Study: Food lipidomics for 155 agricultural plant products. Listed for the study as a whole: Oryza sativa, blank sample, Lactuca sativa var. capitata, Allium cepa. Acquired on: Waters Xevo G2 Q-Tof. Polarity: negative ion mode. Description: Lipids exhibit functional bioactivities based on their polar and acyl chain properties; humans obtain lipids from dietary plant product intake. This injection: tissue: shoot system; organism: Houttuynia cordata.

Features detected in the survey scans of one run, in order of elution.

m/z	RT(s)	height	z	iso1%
766.4752	200	7.3e2	-	-
633.4409	200	7.1e2	-	-
101.9332	200	2.4e2	-	-
816.5344	201	5.4e2	-	-
404.3528	201	9.4e2	-	-
818.5501	201	4.7e2	-	-
195.8076	201	4.2e2	-	-
589.4623	201	2.0e2	-	-
545.4180	204	4.6e2	-	-
392.3228	204	3.4e2	-	-
664.4516	204	3.3e2	-	-
922.5733	204	3.2e2	-	-
121.0389	204	2.4e2	-	-
672.4769	204	2.3e2	-	-
109.0425	205	5.3e2	-	-
1187.8619	205	4.4e2	1	90
762.4802	205	2.1e2	-	-
320.7182	206	3.9e2	-	-
712.4941	208	3.9e2	-	-
603.4769	209	5.0e2	-	-
835.5141	209	2.3e2	-	-
602.4823	213	2.0e2	-	-
381.3349	215	6.1e2	-	-
522.4292	217	7.4e2	-	-
885.3657	217	4.9e2	-	-
545.4254	219	6.7e2	-	-
299.2008	219	3.7e2	-	-
763.5136	220	2.6e2	-	-
757.4877	221	6.3e2	-	-
109.0391	221	6.1e2	-	-
629.5319	223	5.2e2	-	-
419.3554	224	2.5e2	-	-
935.5073	226	8.7e2	-	-
849.5265	226	8.4e2	-	-
144.8817	226	5.2e2	-	-
406.3475	226	5.0e2	-	-
159.9784	226	2.3e2	-	-
845.4338	228	8.9e2	-	-
812.5194	228	5.9e2	-	-
1012.6117	228	3.8e2	-	-
